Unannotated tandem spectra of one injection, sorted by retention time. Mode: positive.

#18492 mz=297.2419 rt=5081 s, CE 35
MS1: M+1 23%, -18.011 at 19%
279.174 1000
261.202 121
243.125 93
183.190 38
197.108 36
223.184 31
165.024 31
239.117 30
227.003 20

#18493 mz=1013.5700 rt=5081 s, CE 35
681.207 1000
667.614 646
961.641 542
609.313 523
913.874 523
705.320 459
318.316 288
1001.146 206
386.301 202
728.404 202
773.906 201
553.227 189
734.529 165
727.381 124

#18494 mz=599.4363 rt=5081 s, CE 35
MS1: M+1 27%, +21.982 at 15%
412.292 1000
581.636 322
589.610 205
580.998 180
468.351 162
494.663 157
591.076 134
433.985 121
311.045 114
467.029 111
373.297 101
583.008 98
464.951 93
529.805 83

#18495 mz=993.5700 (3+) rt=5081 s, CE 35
1995.745 1000
1996.389 537
1993.829 322
1992.959 241
1965.155 233
1881.243 167
1969.432 152
1948.079 140
1802.553 107
1959.232 102
1971.182 85
1998.109 59
1912.466 52
1951.033 52

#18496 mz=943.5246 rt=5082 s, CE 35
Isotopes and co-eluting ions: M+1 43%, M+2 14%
803.820 1000
797.313 741
531.244 630
670.186 373
925.854 300
464.283 284
856.437 245
662.233 238
769.682 200
869.533 184
287.705 140
791.615 139

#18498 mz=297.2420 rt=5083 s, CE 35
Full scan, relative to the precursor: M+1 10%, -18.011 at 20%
279.276 1000
261.268 80
243.180 69
239.284 55
197.007 33
227.026 32
209.152 27
251.160 26
165.104 26
195.114 25
211.108 21

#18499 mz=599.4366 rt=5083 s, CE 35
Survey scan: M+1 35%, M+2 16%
412.301 1000
581.241 645
535.963 330
563.462 195
429.165 168
572.024 168
546.087 153
410.754 124
289.100 121
567.500 117
552.450 115
496.134 109
511.327 88
553.462 80

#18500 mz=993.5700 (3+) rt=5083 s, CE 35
1985.195 1000
1972.177 615
1936.799 463
1906.706 443
1931.980 389
1955.123 327
911.560 282
1322.839 274
1957.519 273
1846.759 249
1885.394 248
1961.728 227
898.707 189
1894.997 187

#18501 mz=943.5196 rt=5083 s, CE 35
925.764 1000
896.023 569
928.420 540
785.482 505
819.689 390
907.689 369
477.498 349
777.014 319
570.951 316
756.859 310
599.164 294
825.669 268
861.709 176
911.848 171

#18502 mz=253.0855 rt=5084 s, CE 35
235.232 1000
211.103 537
232.223 502
150.874 395
230.045 203
157.144 177
226.045 144
243.723 122
207.093 103
238.201 99
119.924 77
138.971 65
110.955 65
156.099 43

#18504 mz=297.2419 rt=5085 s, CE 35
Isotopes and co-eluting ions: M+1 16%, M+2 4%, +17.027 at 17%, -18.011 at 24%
279.279 1000
243.243 65
261.200 52
223.208 31
183.058 27
227.001 25
196.995 21

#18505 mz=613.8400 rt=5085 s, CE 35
299.338 1000
595.432 550
596.392 503
381.264 368
547.665 326
507.383 262
592.359 240
397.471 222
589.095 200
512.829 199
327.352 198
574.355 189
482.320 169
576.542 167

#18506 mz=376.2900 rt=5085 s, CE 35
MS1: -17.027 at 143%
358.950 1000
358.170 650
318.867 527
331.336 412
342.167 410
238.915 392
120.162 372
211.227 357
245.014 293
359.702 277
299.289 263
162.946 245
340.387 236
226.196 214

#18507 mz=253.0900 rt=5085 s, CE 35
235.203 1000
151.056 388
225.218 251
197.164 117
179.028 106
195.162 87
238.048 84
217.129 70
169.179 69
140.884 69
181.931 65
207.180 63
211.146 60
239.019 56

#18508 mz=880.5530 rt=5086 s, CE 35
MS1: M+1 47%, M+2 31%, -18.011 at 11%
862.391 1000
718.520 506
681.503 501
823.639 488
564.539 393
536.210 292
733.776 285
818.577 278
588.415 276
450.349 270
821.027 266
795.245 261
766.474 256
798.700 241

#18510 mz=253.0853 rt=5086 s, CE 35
235.237 1000
151.071 992
217.246 604
210.948 399
207.140 326
141.162 272
236.145 252
193.143 240
238.236 230
165.952 199
182.013 191
177.140 184
112.890 155
94.940 148

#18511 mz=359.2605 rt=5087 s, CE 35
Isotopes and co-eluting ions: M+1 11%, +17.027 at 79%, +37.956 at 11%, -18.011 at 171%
342.206 1000
105.990 66
314.239 59
229.142 41
251.226 36
307.135 34
252.269 30
195.145 29
324.851 28
137.087 24
315.162 22
230.096 20

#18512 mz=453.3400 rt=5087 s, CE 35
435.411 1000
417.486 225
443.723 66
427.164 63
338.130 58
252.272 50
205.029 44
174.930 42
410.053 39
407.775 33
227.116 31
228.893 29
255.278 29
423.513 27

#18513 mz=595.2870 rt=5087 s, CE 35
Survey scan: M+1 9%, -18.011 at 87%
559.533 1000
475.418 622
460.858 595
577.592 449
545.988 447
496.315 405
323.345 370
576.726 335
320.344 331
512.061 312
579.259 305
436.294 246
466.460 236
549.188 227

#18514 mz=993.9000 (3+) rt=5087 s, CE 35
1989.623 1000
1987.492 214
1184.164 211
1977.198 178
927.191 148
1322.941 128
1945.958 123
1973.265 122
1904.980 109
911.453 106
1953.392 101
1999.889 94
1997.552 89
1323.707 88

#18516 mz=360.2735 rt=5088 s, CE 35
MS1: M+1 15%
342.204 1000
343.209 40
266.226 30
328.964 29
106.010 24

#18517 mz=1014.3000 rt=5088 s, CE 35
1000.002 1000
988.331 671
786.184 615
995.680 461
683.456 446
963.846 439
876.023 390
759.501 356
935.038 355
867.724 336
792.124 299
978.096 280
342.733 221
883.279 209

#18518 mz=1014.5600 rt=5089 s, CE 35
875.025 1000
654.506 833
556.509 823
443.254 795
572.563 693
864.440 635
697.289 616
971.045 528
768.046 442
752.779 428
966.523 416
996.609 401
333.251 285
412.373 276

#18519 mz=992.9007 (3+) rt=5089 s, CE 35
1980.718 1000
1891.348 671
1967.857 663
911.520 646
1987.339 456
927.333 450
1322.946 438
912.658 437
1183.906 428
1323.614 424
1977.583 423
1119.417 396
1996.681 383
1845.746 370

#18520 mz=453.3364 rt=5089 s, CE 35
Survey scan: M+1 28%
435.363 1000
417.309 85
436.454 55
405.188 47
340.970 39
393.434 38
173.218 32
359.948 28
363.714 27
324.997 26
322.375 25
233.055 22
186.943 21
404.040 21

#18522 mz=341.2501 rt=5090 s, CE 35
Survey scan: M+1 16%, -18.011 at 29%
323.341 1000
231.050 83
247.277 72
245.093 42
135.102 27
305.255 21

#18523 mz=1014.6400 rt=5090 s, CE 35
942.536 1000
836.811 943
682.167 695
890.095 680
996.624 646
916.812 509
864.442 489
978.938 448
463.531 370
746.301 290
814.297 243
723.732 230
509.269 180
786.633 174

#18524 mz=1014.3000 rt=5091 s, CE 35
969.528 1000
976.767 866
816.832 423
913.474 418
398.927 345
600.423 310
803.558 296
996.345 244
899.838 235
687.097 193
391.912 187
824.650 161
922.684 150
751.465 139

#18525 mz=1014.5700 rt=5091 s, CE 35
964.108 1000
883.699 921
701.588 543
642.262 479
897.577 430
724.262 426
937.795 403
700.574 393
525.605 339
502.777 216
788.496 186

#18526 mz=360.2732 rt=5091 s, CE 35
342.186 1000
324.319 43
314.270 37
106.062 26

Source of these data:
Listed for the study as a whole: food metagenome, blank sample
Instrument: LTQ-FT (Thermo Fisher Scientific)
Sample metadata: organism: food metagenome; food: Natto
Data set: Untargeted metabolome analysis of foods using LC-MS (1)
